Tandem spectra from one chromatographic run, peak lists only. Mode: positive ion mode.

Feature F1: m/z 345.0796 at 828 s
| m/z | rel. int. |
|---|---|
| 93.066 | 14 |
| 109.040 | 10 |
| 131.088 | 16 |
| 149.135 | 10 |
| 256.070 | 31 |
| 257.122 | 10 |
| 269.081 | 8 |
| 275.115 | 9 |
| 284.071 | 68 |
| 285.075 | 11 |
| 285.130 | 9 |
| 312.059 | 47 |
| 330.072 | 100 |
| 330.134 | 10 |
| 331.063 | 12 |

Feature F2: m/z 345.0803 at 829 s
| m/z | rel. int. |
|---|---|
| 107.081 | 9 |
| 109.112 | 10 |
| 111.078 | 10 |
| 165.101 | 12 |
| 186.200 | 10 |
| 221.139 | 12 |
| 256.074 | 42 |
| 257.100 | 12 |
| 257.229 | 11 |
| 258.095 | 12 |
| 284.064 | 71 |
| 285.074 | 9 |
| 312.066 | 70 |
| 313.081 | 19 |
| 329.061 | 14 |
| 330.074 | 100 |

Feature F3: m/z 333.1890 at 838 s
| m/z | rel. int. |
|---|---|
| 81.070 | 28 |
| 83.050 | 100 |
| 91.053 | 20 |
| 93.070 | 63 |
| 95.085 | 14 |
| 105.069 | 25 |
| 109.029 | 23 |
| 109.067 | 11 |
| 109.103 | 11 |
| 119.084 | 64 |
| 121.062 | 27 |
| 121.099 | 29 |
| 135.081 | 18 |
| 137.027 | 16 |
| 137.099 | 21 |
| 145.098 | 21 |
| 147.080 | 22 |
| 147.116 | 11 |
| 151.073 | 12 |
| 155.084 | 12 |
| 159.116 | 33 |
| 163.075 | 13 |
| 165.089 | 27 |
| 171.079 | 11 |
| 193.085 | 27 |
| 195.117 | 17 |
| 213.129 | 46 |
| 214.129 | 17 |

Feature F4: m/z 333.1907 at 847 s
| m/z | rel. int. |
|---|---|
| 69.036 | 17 |
| 81.071 | 26 |
| 91.055 | 13 |
| 93.070 | 87 |
| 95.086 | 22 |
| 105.069 | 22 |
| 107.086 | 18 |
| 109.028 | 33 |
| 119.085 | 50 |
| 121.067 | 18 |
| 121.102 | 42 |
| 123.116 | 22 |
| 137.060 | 14 |
| 137.094 | 14 |
| 143.085 | 13 |
| 149.099 | 17 |
| 151.072 | 11 |
| 157.101 | 37 |
| 159.116 | 63 |
| 161.132 | 13 |
| 171.111 | 12 |
| 183.117 | 16 |
| 185.133 | 49 |
| 193.084 | 31 |
| 195.117 | 39 |
| 213.127 | 100 |
| 214.141 | 21 |
| 241.119 | 15 |

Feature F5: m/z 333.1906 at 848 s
| m/z | rel. int. |
|---|---|
| 69.034 | 24 |
| 81.068 | 22 |
| 91.056 | 12 |
| 93.070 | 96 |
| 94.072 | 13 |
| 97.066 | 12 |
| 105.070 | 34 |
| 107.083 | 15 |
| 109.030 | 13 |
| 109.065 | 11 |
| 119.087 | 78 |
| 121.065 | 16 |
| 121.102 | 36 |
| 123.116 | 31 |
| 131.084 | 15 |
| 133.101 | 13 |
| 143.087 | 13 |
| 151.073 | 20 |
| 157.102 | 29 |
| 159.115 | 50 |
| 160.118 | 14 |
| 185.132 | 42 |
| 193.088 | 30 |
| 195.116 | 35 |
| 197.124 | 12 |
| 213.126 | 100 |
| 214.128 | 16 |
| 269.186 | 12 |

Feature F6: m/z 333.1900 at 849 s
| m/z | rel. int. |
|---|---|
| 69.035 | 19 |
| 81.071 | 15 |
| 91.056 | 12 |
| 93.070 | 100 |
| 95.086 | 12 |
| 105.069 | 28 |
| 107.085 | 12 |
| 109.028 | 23 |
| 119.085 | 76 |
| 121.064 | 18 |
| 121.101 | 40 |
| 123.115 | 26 |
| 131.086 | 12 |
| 133.103 | 16 |
| 143.085 | 19 |
| 145.100 | 15 |
| 147.080 | 13 |
| 151.074 | 11 |
| 157.101 | 28 |
| 159.116 | 63 |
| 183.115 | 18 |
| 185.132 | 62 |
| 193.086 | 41 |
| 195.117 | 35 |
| 213.126 | 99 |
| 214.132 | 20 |
| 269.186 | 16 |
| 297.182 | 12 |

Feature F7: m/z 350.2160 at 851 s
| m/z | rel. int. |
|---|---|
| 69.033 | 15 |
| 81.070 | 14 |
| 91.054 | 13 |
| 93.070 | 80 |
| 97.063 | 11 |
| 105.070 | 15 |
| 107.084 | 13 |
| 109.027 | 12 |
| 119.085 | 72 |
| 121.064 | 20 |
| 121.101 | 36 |
| 123.115 | 14 |
| 133.100 | 13 |
| 135.078 | 11 |
| 145.101 | 13 |
| 151.111 | 20 |
| 157.101 | 24 |
| 159.117 | 62 |
| 185.099 | 12 |
| 185.134 | 36 |
| 193.087 | 65 |
| 195.119 | 43 |
| 205.126 | 11 |
| 213.127 | 100 |
| 214.132 | 20 |
| 241.160 | 10 |
| 269.190 | 29 |
| 297.181 | 37 |

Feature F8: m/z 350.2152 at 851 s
| m/z | rel. int. |
|---|---|
| 69.032 | 16 |
| 81.069 | 19 |
| 93.070 | 100 |
| 105.068 | 23 |
| 109.029 | 14 |
| 119.086 | 67 |
| 121.065 | 19 |
| 121.101 | 41 |
| 123.116 | 27 |
| 131.085 | 21 |
| 133.104 | 18 |
| 151.114 | 30 |
| 157.099 | 29 |
| 159.117 | 96 |
| 160.119 | 18 |
| 183.117 | 15 |
| 185.132 | 42 |
| 193.085 | 96 |
| 195.118 | 38 |
| 201.125 | 18 |
| 213.125 | 99 |
| 214.130 | 24 |
| 251.173 | 16 |
| 269.188 | 39 |
| 270.193 | 20 |
| 279.176 | 16 |
| 297.183 | 57 |
| 298.184 | 15 |

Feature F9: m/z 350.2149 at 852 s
| m/z | rel. int. |
|---|---|
| 69.034 | 15 |
| 81.070 | 22 |
| 91.056 | 11 |
| 93.069 | 82 |
| 105.070 | 20 |
| 111.082 | 12 |
| 119.086 | 70 |
| 121.065 | 18 |
| 121.102 | 30 |
| 123.116 | 16 |
| 143.086 | 11 |
| 151.109 | 15 |
| 157.105 | 23 |
| 159.119 | 72 |
| 160.119 | 14 |
| 185.132 | 40 |
| 193.086 | 76 |
| 195.116 | 47 |
| 201.127 | 12 |
| 205.124 | 11 |
| 211.103 | 11 |
| 213.127 | 100 |
| 214.128 | 22 |
| 251.175 | 14 |
| 269.192 | 27 |
| 279.173 | 13 |
| 297.184 | 47 |
| 298.187 | 16 |

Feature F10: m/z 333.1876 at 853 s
| m/z | rel. int. |
|---|---|
| 69.032 | 21 |
| 93.069 | 96 |
| 95.084 | 12 |
| 105.072 | 17 |
| 107.088 | 13 |
| 109.028 | 17 |
| 119.085 | 64 |
| 121.063 | 19 |
| 121.101 | 42 |
| 123.116 | 28 |
| 131.086 | 18 |
| 133.102 | 20 |
| 143.085 | 17 |
| 145.101 | 13 |
| 147.082 | 14 |
| 157.100 | 28 |
| 159.117 | 63 |
| 160.120 | 19 |
| 171.081 | 15 |
| 175.075 | 15 |
| 183.116 | 11 |
| 185.133 | 39 |
| 193.086 | 36 |
| 195.116 | 33 |
| 213.126 | 100 |
| 214.128 | 13 |
| 269.191 | 13 |
| 297.180 | 16 |

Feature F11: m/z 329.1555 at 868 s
| m/z | rel. int. |
|---|---|
| 69.032 | 13 |
| 93.071 | 7 |
| 105.069 | 10 |
| 107.086 | 8 |
| 119.085 | 21 |
| 120.090 | 7 |
| 121.103 | 27 |
| 129.069 | 6 |
| 133.067 | 8 |
| 135.078 | 9 |
| 143.083 | 7 |
| 145.096 | 7 |
| 147.082 | 39 |
| 148.084 | 7 |
| 159.081 | 100 |
| 160.080 | 16 |
| 163.070 | 14 |
| 165.091 | 7 |
| 173.093 | 9 |
| 197.097 | 6 |
| 199.111 | 12 |
| 200.105 | 7 |
| 201.123 | 9 |
| 209.096 | 19 |
| 228.108 | 6 |
| 229.123 | 6 |
| 293.157 | 6 |
| 294.147 | 8 |

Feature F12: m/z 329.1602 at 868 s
| m/z | rel. int. |
|---|---|
| 69.034 | 7 |
| 79.052 | 6 |
| 93.068 | 14 |
| 97.062 | 5 |
| 107.087 | 6 |
| 119.085 | 21 |
| 120.089 | 7 |
| 121.063 | 12 |
| 121.101 | 38 |
| 123.082 | 7 |
| 135.084 | 13 |
| 143.090 | 7 |
| 147.047 | 7 |
| 147.082 | 48 |
| 147.139 | 7 |
| 148.083 | 7 |
| 151.116 | 5 |
| 158.110 | 5 |
| 159.081 | 100 |
| 160.083 | 14 |
| 161.100 | 5 |
| 171.108 | 6 |
| 199.119 | 9 |
| 203.101 | 6 |
| 205.134 | 6 |
| 209.098 | 23 |
| 210.091 | 8 |
| 227.087 | 7 |

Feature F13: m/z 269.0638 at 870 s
| m/z | rel. int. |
|---|---|
| 79.053 | 16 |
| 81.072 | 23 |
| 93.068 | 18 |
| 95.090 | 16 |
| 103.056 | 9 |
| 105.067 | 11 |
| 107.040 | 10 |
| 107.084 | 22 |
| 109.101 | 10 |
| 121.098 | 42 |
| 121.125 | 13 |
| 131.048 | 18 |
| 133.101 | 11 |
| 135.124 | 11 |
| 147.119 | 16 |
| 149.129 | 18 |
| 159.117 | 12 |
| 167.035 | 40 |
| 175.147 | 11 |
| 189.161 | 9 |
| 226.061 | 100 |
| 227.062 | 22 |
| 252.112 | 10 |
| 254.051 | 50 |

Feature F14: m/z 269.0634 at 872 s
| m/z | rel. int. |
|---|---|
| 91.053 | 9 |
| 95.089 | 11 |
| 106.065 | 10 |
| 107.087 | 17 |
| 109.100 | 15 |
| 119.083 | 12 |
| 119.107 | 10 |
| 121.100 | 14 |
| 123.114 | 10 |
| 123.142 | 8 |
| 129.026 | 9 |
| 131.048 | 13 |
| 135.120 | 9 |
| 167.035 | 15 |
| 173.130 | 8 |
| 174.137 | 9 |
| 187.145 | 10 |
| 201.159 | 11 |
| 226.063 | 100 |
| 227.069 | 16 |
| 236.070 | 8 |
| 254.059 | 58 |

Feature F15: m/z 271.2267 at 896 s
| m/z | rel. int. |
|---|---|
| 67.053 | 27 |
| 69.071 | 25 |
| 81.070 | 98 |
| 83.087 | 18 |
| 93.069 | 53 |
| 95.085 | 100 |
| 105.069 | 65 |
| 107.085 | 72 |
| 109.099 | 85 |
| 119.086 | 62 |
| 121.101 | 94 |
| 123.116 | 33 |
| 131.086 | 21 |
| 133.101 | 48 |
| 135.116 | 35 |
| 137.130 | 15 |
| 145.101 | 44 |
| 147.116 | 32 |
| 149.132 | 23 |
| 159.117 | 48 |
| 161.132 | 31 |
| 163.149 | 38 |
| 173.130 | 25 |
| 175.148 | 19 |
| 187.148 | 45 |
| 189.166 | 17 |
| 201.161 | 50 |
| 215.180 | 26 |

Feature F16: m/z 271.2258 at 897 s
| m/z | rel. int. |
|---|---|
| 69.070 | 23 |
| 79.053 | 17 |
| 81.069 | 62 |
| 83.086 | 15 |
| 93.069 | 44 |
| 95.086 | 100 |
| 97.099 | 13 |
| 105.070 | 52 |
| 107.085 | 44 |
| 109.101 | 58 |
| 119.087 | 44 |
| 121.101 | 35 |
| 123.118 | 26 |
| 131.083 | 16 |
| 133.101 | 39 |
| 135.116 | 29 |
| 145.103 | 31 |
| 147.119 | 21 |
| 149.130 | 37 |
| 159.120 | 31 |
| 161.134 | 15 |
| 163.148 | 30 |
| 173.131 | 27 |
| 175.149 | 24 |
| 187.148 | 26 |
| 189.163 | 19 |
| 201.167 | 28 |
| 215.182 | 23 |

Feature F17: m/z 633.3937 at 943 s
| m/z | rel. int. |
|---|---|
| 93.069 | 13 |
| 119.086 | 12 |
| 121.101 | 9 |
| 123.116 | 6 |
| 151.113 | 5 |
| 157.102 | 13 |
| 159.116 | 7 |
| 161.134 | 15 |
| 167.106 | 4 |
| 177.091 | 11 |
| 195.104 | 13 |
| 197.134 | 9 |
| 199.146 | 13 |
| 205.120 | 7 |
| 207.139 | 20 |
| 217.122 | 6 |
| 229.123 | 5 |
| 231.138 | 10 |
| 243.138 | 18 |
| 253.195 | 21 |
| 254.201 | 4 |
| 255.210 | 19 |
| 271.202 | 11 |
| 281.188 | 21 |
| 299.199 | 94 |
| 300.206 | 19 |
| 317.211 | 100 |
| 318.215 | 17 |

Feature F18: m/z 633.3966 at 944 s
| m/z | rel. int. |
|---|---|
| 93.070 | 7 |
| 107.085 | 5 |
| 119.086 | 10 |
| 121.101 | 5 |
| 147.116 | 6 |
| 151.113 | 5 |
| 157.101 | 10 |
| 159.118 | 6 |
| 161.133 | 16 |
| 177.094 | 6 |
| 195.101 | 17 |
| 197.133 | 9 |
| 199.150 | 7 |
| 205.123 | 5 |
| 207.138 | 19 |
| 217.120 | 6 |
| 231.136 | 8 |
| 243.138 | 19 |
| 244.142 | 5 |
| 253.196 | 20 |
| 255.211 | 11 |
| 271.201 | 12 |
| 281.190 | 19 |
| 282.188 | 5 |
| 299.200 | 82 |
| 300.200 | 18 |
| 317.211 | 100 |
| 318.214 | 20 |

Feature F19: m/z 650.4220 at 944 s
| m/z | rel. int. |
|---|---|
| 157.101 | 3 |
| 195.103 | 4 |
| 207.138 | 4 |
| 243.138 | 4 |
| 253.195 | 3 |
| 255.214 | 4 |
| 271.201 | 2 |
| 281.191 | 4 |
| 299.199 | 35 |
| 300.202 | 8 |
| 317.210 | 100 |
| 318.213 | 21 |
| 319.216 | 2 |
| 334.237 | 5 |

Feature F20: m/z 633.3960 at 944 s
| m/z | rel. int. |
|---|---|
| 93.069 | 8 |
| 107.085 | 5 |
| 119.085 | 9 |
| 121.102 | 6 |
| 123.117 | 6 |
| 147.115 | 4 |
| 151.113 | 6 |
| 157.100 | 10 |
| 159.117 | 9 |
| 161.133 | 13 |
| 189.127 | 5 |
| 195.101 | 15 |
| 197.130 | 7 |
| 199.149 | 10 |
| 207.138 | 17 |
| 217.122 | 8 |
| 231.135 | 8 |
| 243.138 | 15 |
| 253.194 | 26 |
| 254.196 | 5 |
| 255.209 | 15 |
| 271.203 | 9 |
| 281.190 | 18 |
| 282.194 | 5 |
| 299.200 | 83 |
| 300.205 | 15 |
| 317.210 | 100 |
| 318.213 | 19 |

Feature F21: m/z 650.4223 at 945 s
| m/z | rel. int. |
|---|---|
| 195.101 | 4 |
| 207.137 | 4 |
| 243.141 | 4 |
| 253.196 | 4 |
| 255.210 | 3 |
| 281.191 | 5 |
| 299.199 | 34 |
| 300.203 | 8 |
| 317.210 | 100 |
| 318.213 | 20 |
| 334.237 | 5 |

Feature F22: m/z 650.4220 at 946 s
| m/z | rel. int. |
|---|---|
| 195.102 | 5 |
| 207.138 | 3 |
| 243.137 | 5 |
| 253.198 | 4 |
| 255.211 | 4 |
| 271.202 | 3 |
| 281.189 | 7 |
| 299.199 | 36 |
| 300.204 | 7 |
| 317.210 | 100 |
| 318.211 | 19 |
| 334.236 | 5 |

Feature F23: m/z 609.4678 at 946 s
| m/z | rel. int. |
|---|---|
| 81.071 | 12 |
| 95.085 | 15 |
| 107.087 | 10 |
| 109.101 | 12 |
| 119.085 | 10 |
| 121.099 | 9 |
| 123.116 | 8 |
| 135.116 | 12 |
| 149.131 | 12 |
| 161.129 | 10 |
| 163.148 | 10 |
| 165.122 | 8 |
| 175.147 | 11 |
| 193.159 | 32 |
| 287.240 | 14 |
| 305.248 | 16 |
| 319.266 | 9 |
| 357.267 | 10 |
| 379.293 | 12 |
| 381.316 | 10 |
| 385.313 | 9 |
| 399.332 | 12 |
| 407.330 | 10 |
| 573.465 | 100 |
| 574.475 | 36 |
| 575.470 | 11 |
| 591.473 | 62 |
| 592.477 | 41 |

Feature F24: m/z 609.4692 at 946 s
| m/z | rel. int. |
|---|---|
| 81.070 | 17 |
| 95.085 | 13 |
| 107.084 | 7 |
| 109.101 | 20 |
| 121.098 | 7 |
| 135.117 | 11 |
| 137.094 | 10 |
| 145.102 | 7 |
| 149.131 | 15 |
| 151.156 | 7 |
| 193.158 | 36 |
| 211.170 | 7 |
| 287.237 | 15 |
| 291.225 | 8 |
| 305.245 | 16 |
| 357.276 | 13 |
| 379.300 | 10 |
| 385.304 | 8 |
| 399.323 | 13 |
| 407.338 | 10 |
| 555.461 | 8 |
| 573.465 | 100 |
| 574.467 | 39 |
| 574.561 | 11 |
| 575.476 | 10 |
| 591.476 | 64 |
| 592.474 | 41 |
| 593.504 | 9 |

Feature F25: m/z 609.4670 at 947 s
| m/z | rel. int. |
|---|---|
| 81.070 | 14 |
| 95.086 | 12 |
| 107.086 | 7 |
| 109.102 | 10 |
| 121.100 | 12 |
| 135.119 | 7 |
| 137.095 | 8 |
| 149.133 | 8 |
| 163.151 | 8 |
| 173.133 | 8 |
| 193.156 | 20 |
| 287.234 | 14 |
| 305.246 | 12 |
| 357.282 | 9 |
| 367.297 | 11 |
| 379.302 | 10 |
| 380.294 | 7 |
| 381.313 | 9 |
| 385.313 | 9 |
| 399.329 | 10 |
| 407.338 | 8 |
| 555.451 | 10 |
| 573.463 | 100 |
| 574.468 | 37 |
| 575.487 | 8 |
| 591.475 | 56 |
| 592.478 | 40 |
| 593.484 | 9 |

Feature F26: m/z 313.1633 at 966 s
| m/z | rel. int. |
|---|---|
| 69.070 | 15 |
| 79.053 | 11 |
| 81.070 | 7 |
| 91.053 | 8 |
| 93.069 | 12 |
| 95.084 | 8 |
| 105.075 | 5 |
| 107.050 | 6 |
| 107.084 | 11 |
| 111.045 | 6 |
| 119.085 | 28 |
| 121.063 | 13 |
| 121.102 | 23 |
| 125.057 | 7 |
| 135.080 | 25 |
| 147.081 | 39 |
| 148.086 | 5 |
| 149.096 | 8 |
| 159.082 | 100 |
| 160.085 | 15 |
| 161.100 | 6 |
| 172.093 | 6 |
| 173.100 | 12 |
| 197.095 | 10 |
| 211.110 | 14 |
| 212.114 | 5 |
| 225.095 | 8 |
| 225.129 | 5 |

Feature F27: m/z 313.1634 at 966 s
| m/z | rel. int. |
|---|---|
| 69.071 | 4 |
| 79.055 | 6 |
| 81.069 | 5 |
| 91.054 | 5 |
| 93.070 | 12 |
| 95.083 | 5 |
| 107.085 | 5 |
| 111.045 | 4 |
| 119.085 | 24 |
| 121.063 | 8 |
| 121.101 | 23 |
| 125.060 | 4 |
| 131.085 | 4 |
| 133.064 | 4 |
| 135.081 | 24 |
| 147.081 | 29 |
| 148.084 | 5 |
| 149.094 | 4 |
| 159.081 | 100 |
| 160.083 | 8 |
| 161.096 | 5 |
| 172.087 | 4 |
| 173.098 | 8 |
| 185.096 | 5 |
| 197.097 | 11 |
| 211.111 | 14 |
| 225.093 | 4 |
| 267.174 | 5 |

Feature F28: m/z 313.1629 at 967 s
| m/z | rel. int. |
|---|---|
| 69.070 | 9 |
| 79.057 | 5 |
| 81.067 | 3 |
| 91.055 | 7 |
| 93.067 | 11 |
| 95.086 | 6 |
| 105.070 | 5 |
| 107.084 | 5 |
| 119.085 | 22 |
| 121.064 | 10 |
| 121.101 | 17 |
| 125.057 | 4 |
| 133.065 | 4 |
| 135.080 | 19 |
| 145.065 | 4 |
| 147.080 | 34 |
| 148.084 | 4 |
| 149.096 | 7 |
| 159.079 | 100 |
| 160.084 | 14 |
| 161.095 | 6 |
| 173.096 | 9 |
| 185.093 | 5 |
| 197.099 | 5 |
| 198.099 | 4 |
| 199.076 | 4 |
| 211.110 | 10 |
| 243.108 | 5 |

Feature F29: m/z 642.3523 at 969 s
| m/z | rel. int. |
|---|---|
| 81.066 | 5 |
| 135.079 | 6 |
| 139.112 | 7 |
| 159.077 | 34 |
| 160.078 | 5 |
| 166.107 | 5 |
| 167.106 | 7 |
| 215.135 | 7 |
| 219.851 | 5 |
| 243.108 | 4 |
| 295.162 | 15 |
| 296.174 | 6 |
| 313.179 | 100 |
| 314.182 | 15 |
| 547.338 | 5 |

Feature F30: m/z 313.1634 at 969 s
| m/z | rel. int. |
|---|---|
| 67.054 | 6 |
| 69.070 | 9 |
| 79.052 | 9 |
| 81.067 | 6 |
| 83.049 | 4 |
| 91.052 | 6 |
| 93.072 | 9 |
| 95.085 | 5 |
| 105.071 | 7 |
| 107.085 | 9 |
| 115.054 | 5 |
| 119.085 | 19 |
| 121.063 | 9 |
| 121.102 | 18 |
| 125.059 | 9 |
| 135.082 | 18 |
| 136.082 | 5 |
| 147.080 | 40 |
| 148.083 | 6 |
| 149.096 | 8 |
| 159.080 | 100 |
| 160.085 | 9 |
| 161.095 | 6 |
| 173.098 | 11 |
| 197.098 | 9 |
| 211.118 | 10 |
| 215.139 | 5 |
| 225.089 | 4 |

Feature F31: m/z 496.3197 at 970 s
| m/z | rel. int. |
|---|---|
| 104.106 | 59 |
| 105.106 | 5 |
| 123.115 | 6 |
| 184.071 | 100 |
| 185.077 | 10 |
| 302.173 | 5 |
| 313.261 | 7 |
| 478.321 | 6 |

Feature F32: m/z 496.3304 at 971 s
| m/z | rel. int. |
|---|---|
| 86.095 | 5 |
| 104.107 | 62 |
| 105.105 | 6 |
| 184.074 | 100 |
| 185.076 | 8 |
| 187.075 | 5 |
| 258.102 | 5 |
| 477.441 | 5 |
| 478.325 | 7 |
| 496.338 | 40 |

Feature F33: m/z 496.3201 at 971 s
| m/z | rel. int. |
|---|---|
| 86.096 | 10 |
| 104.106 | 75 |
| 184.073 | 100 |
| 184.168 | 6 |
| 185.075 | 9 |
| 313.266 | 5 |
| 478.313 | 10 |
| 478.365 | 8 |

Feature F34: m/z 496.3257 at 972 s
| m/z | rel. int. |
|---|---|
| 60.081 | 6 |
| 86.100 | 6 |
| 104.107 | 61 |
| 159.071 | 5 |
| 184.074 | 100 |
| 185.078 | 5 |
| 186.078 | 7 |
| 204.178 | 5 |
| 478.326 | 5 |
| 478.422 | 6 |

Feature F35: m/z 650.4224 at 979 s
| m/z | rel. int. |
|---|---|
| 121.097 | 3 |
| 159.114 | 3 |
| 163.072 | 2 |
| 195.101 | 6 |
| 199.141 | 2 |
| 207.142 | 4 |
| 225.144 | 5 |
| 231.141 | 3 |
| 243.136 | 5 |
| 253.201 | 3 |
| 255.211 | 7 |
| 263.181 | 2 |
| 271.200 | 2 |
| 281.190 | 8 |
| 281.257 | 2 |
| 282.193 | 3 |
| 299.199 | 50 |
| 300.203 | 11 |
| 300.301 | 2 |
| 317.211 | 100 |
| 318.215 | 21 |
| 319.219 | 6 |
| 334.237 | 6 |

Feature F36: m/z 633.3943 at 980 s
| m/z | rel. int. |
|---|---|
| 93.068 | 7 |
| 119.085 | 9 |
| 121.102 | 8 |
| 123.113 | 5 |
| 147.117 | 9 |
| 157.103 | 8 |
| 159.118 | 5 |
| 177.093 | 5 |
| 179.147 | 4 |
| 195.106 | 17 |
| 197.130 | 6 |
| 207.137 | 16 |
| 217.123 | 7 |
| 225.154 | 5 |
| 231.138 | 8 |
| 243.139 | 19 |
| 253.195 | 24 |
| 255.209 | 15 |
| 256.217 | 5 |
| 263.180 | 6 |
| 271.203 | 11 |
| 281.191 | 19 |
| 282.184 | 5 |
| 299.200 | 88 |
| 300.205 | 18 |
| 317.210 | 100 |
| 317.313 | 4 |
| 318.217 | 20 |

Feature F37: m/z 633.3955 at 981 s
| m/z | rel. int. |
|---|---|
| 107.084 | 4 |
| 119.084 | 11 |
| 121.101 | 6 |
| 123.115 | 4 |
| 157.102 | 8 |
| 159.117 | 6 |
| 161.134 | 5 |
| 177.090 | 5 |
| 179.141 | 6 |
| 195.102 | 20 |
| 197.132 | 5 |
| 199.148 | 9 |
| 207.138 | 13 |
| 215.145 | 4 |
| 217.121 | 6 |
| 225.147 | 6 |
| 231.137 | 7 |
| 243.139 | 20 |
| 253.195 | 17 |
| 254.200 | 4 |
| 255.211 | 16 |
| 271.205 | 5 |
| 281.189 | 26 |
| 282.192 | 4 |
| 299.200 | 86 |
| 300.202 | 20 |
| 317.210 | 100 |
| 318.216 | 20 |

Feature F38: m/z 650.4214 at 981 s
| m/z | rel. int. |
|---|---|
| 119.084 | 2 |
| 195.103 | 4 |
| 207.135 | 4 |
| 225.144 | 3 |
| 243.137 | 5 |
| 253.195 | 5 |
| 255.213 | 5 |
| 281.190 | 5 |
| 299.200 | 43 |
| 300.201 | 11 |
| 317.210 | 100 |
| 318.212 | 22 |
| 334.241 | 4 |

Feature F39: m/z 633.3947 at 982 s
| m/z | rel. int. |
|---|---|
| 119.086 | 8 |
| 121.100 | 5 |
| 147.116 | 5 |
| 157.100 | 7 |
| 159.117 | 6 |
| 161.133 | 5 |
| 167.107 | 3 |
| 177.092 | 5 |
| 195.100 | 15 |
| 197.132 | 7 |
| 199.146 | 7 |
| 207.138 | 14 |
| 217.122 | 4 |
| 225.144 | 6 |
| 231.136 | 7 |
| 243.136 | 20 |
| 244.141 | 3 |
| 253.195 | 18 |
| 254.198 | 4 |
| 255.212 | 12 |
| 271.211 | 4 |
| 281.190 | 22 |
| 282.193 | 4 |
| 299.200 | 78 |
| 300.203 | 16 |
| 317.210 | 100 |
| 318.215 | 21 |
| 319.213 | 4 |

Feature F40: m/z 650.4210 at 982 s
| m/z | rel. int. |
|---|---|
| 119.085 | 2 |
| 195.100 | 5 |
| 207.136 | 4 |
| 243.136 | 5 |
| 253.195 | 4 |
| 255.209 | 4 |
| 281.189 | 6 |
| 299.199 | 40 |
| 300.202 | 9 |
| 317.211 | 100 |
| 318.214 | 19 |
| 319.218 | 2 |
| 334.238 | 5 |

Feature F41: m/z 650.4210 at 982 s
| m/z | rel. int. |
|---|---|
| 157.101 | 2 |
| 195.101 | 4 |
| 207.138 | 3 |
| 225.145 | 2 |
| 243.140 | 5 |
| 253.195 | 4 |
| 255.209 | 4 |
| 281.191 | 5 |
| 299.200 | 41 |
| 300.204 | 8 |
| 317.211 | 100 |
| 318.215 | 17 |
| 334.238 | 5 |

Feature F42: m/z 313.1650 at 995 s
| m/z | rel. int. |
|---|---|
| 67.055 | 5 |
| 69.069 | 9 |
| 70.077 | 4 |
| 79.054 | 6 |
| 81.069 | 13 |
| 95.085 | 9 |
| 105.071 | 9 |
| 107.086 | 8 |
| 111.043 | 9 |
| 117.078 | 5 |
| 119.085 | 8 |
| 121.102 | 27 |
| 131.084 | 7 |
| 135.078 | 11 |
| 139.112 | 5 |
| 147.081 | 6 |
| 149.096 | 9 |
| 155.081 | 7 |
| 159.081 | 100 |
| 160.081 | 6 |
| 173.095 | 8 |
| 183.136 | 5 |
| 197.098 | 12 |
| 199.115 | 5 |
| 211.113 | 15 |
| 215.141 | 5 |
| 239.106 | 5 |
| 295.180 | 5 |

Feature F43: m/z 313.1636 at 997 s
| m/z | rel. int. |
|---|---|
| 67.054 | 5 |
| 69.068 | 10 |
| 79.057 | 4 |
| 81.070 | 6 |
| 93.072 | 13 |
| 95.087 | 7 |
| 97.062 | 6 |
| 105.072 | 7 |
| 121.066 | 8 |
| 121.101 | 28 |
| 125.058 | 6 |
| 131.088 | 4 |
| 135.080 | 12 |
| 139.112 | 7 |
| 146.066 | 4 |
| 146.089 | 4 |
| 147.082 | 5 |
| 149.099 | 7 |
| 159.081 | 100 |
| 160.084 | 14 |
| 161.092 | 4 |
| 171.088 | 4 |
| 173.096 | 12 |
| 197.096 | 7 |
| 211.116 | 9 |
| 215.142 | 6 |
| 225.092 | 9 |
| 243.095 | 5 |

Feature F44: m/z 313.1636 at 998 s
| m/z | rel. int. |
|---|---|
| 67.054 | 4 |
| 69.071 | 10 |
| 79.053 | 6 |
| 81.069 | 11 |
| 93.069 | 13 |
| 95.085 | 6 |
| 105.069 | 5 |
| 107.084 | 7 |
| 111.046 | 6 |
| 121.102 | 18 |
| 125.059 | 4 |
| 135.080 | 15 |
| 139.111 | 7 |
| 146.066 | 5 |
| 147.080 | 6 |
| 149.095 | 11 |
| 159.081 | 100 |
| 160.084 | 12 |
| 173.099 | 8 |
| 197.096 | 15 |
| 211.114 | 7 |
| 215.137 | 4 |
| 225.089 | 7 |
| 225.115 | 6 |
| 229.083 | 5 |
| 243.098 | 7 |
| 267.174 | 4 |
| 295.163 | 4 |

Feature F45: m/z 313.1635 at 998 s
| m/z | rel. int. |
|---|---|
| 67.054 | 5 |
| 69.071 | 12 |
| 79.055 | 6 |
| 93.071 | 6 |
| 95.084 | 9 |
| 97.065 | 3 |
| 107.085 | 3 |
| 111.043 | 4 |
| 121.068 | 7 |
| 121.102 | 21 |
| 125.060 | 5 |
| 135.080 | 12 |
| 136.080 | 3 |
| 139.110 | 5 |
| 147.079 | 7 |
| 149.096 | 6 |
| 159.081 | 100 |
| 160.084 | 10 |
| 173.100 | 7 |
| 187.107 | 3 |
| 197.096 | 10 |
| 198.097 | 4 |
| 199.113 | 4 |
| 211.108 | 12 |
| 215.147 | 5 |
| 225.092 | 4 |
| 267.180 | 3 |
| 295.168 | 6 |

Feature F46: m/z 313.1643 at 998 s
| m/z | rel. int. |
|---|---|
| 67.054 | 4 |
| 69.069 | 11 |
| 79.053 | 7 |
| 81.070 | 8 |
| 93.068 | 14 |
| 95.085 | 7 |
| 105.069 | 7 |
| 107.083 | 6 |
| 111.045 | 6 |
| 119.083 | 7 |
| 121.064 | 4 |
| 121.100 | 22 |
| 122.105 | 4 |
| 123.117 | 5 |
| 125.059 | 5 |
| 135.079 | 10 |
| 147.085 | 5 |
| 149.098 | 7 |
| 159.080 | 100 |
| 160.085 | 7 |
| 173.060 | 7 |
| 173.093 | 6 |
| 197.099 | 12 |
| 211.111 | 12 |
| 225.092 | 4 |
| 229.085 | 4 |
| 267.171 | 6 |
| 295.168 | 4 |

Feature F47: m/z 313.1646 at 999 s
| m/z | rel. int. |
|---|---|
| 67.054 | 5 |
| 69.071 | 9 |
| 79.054 | 7 |
| 81.068 | 5 |
| 91.055 | 5 |
| 93.072 | 11 |
| 95.086 | 7 |
| 105.070 | 6 |
| 111.048 | 4 |
| 119.084 | 6 |
| 121.066 | 4 |
| 121.101 | 23 |
| 125.063 | 5 |
| 135.082 | 13 |
| 139.113 | 4 |
| 147.079 | 4 |
| 149.093 | 10 |
| 159.081 | 100 |
| 160.084 | 10 |
| 173.097 | 6 |
| 187.106 | 4 |
| 197.098 | 13 |
| 211.114 | 12 |
| 225.096 | 4 |
| 243.104 | 6 |
| 244.097 | 4 |
| 267.168 | 6 |
| 295.170 | 4 |

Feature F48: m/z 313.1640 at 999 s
| m/z | rel. int. |
|---|---|
| 67.057 | 4 |
| 69.070 | 9 |
| 79.055 | 8 |
| 81.068 | 8 |
| 91.055 | 5 |
| 93.070 | 9 |
| 95.085 | 4 |
| 105.070 | 4 |
| 111.043 | 6 |
| 121.103 | 16 |
| 125.062 | 6 |
| 131.087 | 4 |
| 135.081 | 11 |
| 139.109 | 5 |
| 145.065 | 4 |
| 147.080 | 6 |
| 149.095 | 8 |
| 159.081 | 100 |
| 160.087 | 10 |
| 173.097 | 8 |
| 185.095 | 6 |
| 197.095 | 12 |
| 197.132 | 3 |
| 211.109 | 10 |
| 225.089 | 7 |
| 239.105 | 4 |
| 243.105 | 6 |
| 267.172 | 4 |

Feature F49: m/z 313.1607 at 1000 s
| m/z | rel. int. |
|---|---|
| 67.054 | 4 |
| 69.070 | 8 |
| 79.053 | 5 |
| 81.072 | 6 |
| 93.072 | 8 |
| 95.085 | 5 |
| 105.068 | 5 |
| 107.047 | 6 |
| 111.046 | 4 |
| 119.082 | 5 |
| 121.100 | 28 |
| 122.102 | 4 |
| 135.083 | 13 |
| 145.064 | 6 |
| 147.076 | 6 |
| 149.096 | 5 |
| 159.080 | 100 |
| 160.083 | 10 |
| 169.102 | 4 |
| 172.085 | 7 |
| 173.102 | 5 |
| 197.096 | 12 |
| 199.109 | 6 |
| 211.111 | 6 |
| 225.086 | 6 |
| 243.101 | 6 |
| 267.171 | 4 |
| 295.171 | 5 |

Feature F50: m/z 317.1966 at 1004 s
| m/z | rel. int. |
|---|---|
| 67.054 | 13 |
| 69.070 | 17 |
| 79.054 | 26 |
| 91.055 | 21 |
| 93.070 | 100 |
| 95.085 | 19 |
| 105.069 | 38 |
| 107.085 | 41 |
| 111.049 | 15 |
| 119.086 | 60 |
| 120.089 | 13 |
| 121.101 | 58 |
| 122.107 | 18 |
| 123.043 | 26 |
| 131.086 | 31 |
| 133.102 | 27 |
| 143.085 | 15 |
| 147.079 | 27 |
| 147.113 | 17 |
| 149.093 | 19 |
| 155.084 | 12 |
| 157.102 | 15 |
| 159.119 | 24 |
| 161.131 | 14 |
| 165.095 | 14 |
| 177.091 | 40 |
| 197.130 | 13 |
| 198.135 | 13 |

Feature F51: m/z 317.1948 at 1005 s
| m/z | rel. int. |
|---|---|
| 79.054 | 20 |
| 81.070 | 24 |
| 91.056 | 42 |
| 93.070 | 100 |
| 95.085 | 21 |
| 105.070 | 49 |
| 107.085 | 63 |
| 111.043 | 15 |
| 119.087 | 57 |
| 120.086 | 17 |
| 121.101 | 93 |
| 123.043 | 54 |
| 123.115 | 16 |
| 131.087 | 49 |
| 133.099 | 16 |
| 135.115 | 17 |
| 137.068 | 13 |
| 143.084 | 13 |
| 147.082 | 49 |
| 147.117 | 22 |
| 149.097 | 39 |
| 151.084 | 15 |
| 157.101 | 36 |
| 159.117 | 27 |
| 165.093 | 25 |
| 177.089 | 33 |
| 197.135 | 18 |
| 211.147 | 14 |

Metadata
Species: Eremophila gilesii
Acquired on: micrOTOF-Q II
Preparation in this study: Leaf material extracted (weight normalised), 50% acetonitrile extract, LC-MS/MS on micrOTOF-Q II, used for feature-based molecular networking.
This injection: setting: eremean; material: leaf extract; phylogenetic clade: h12
Dataset: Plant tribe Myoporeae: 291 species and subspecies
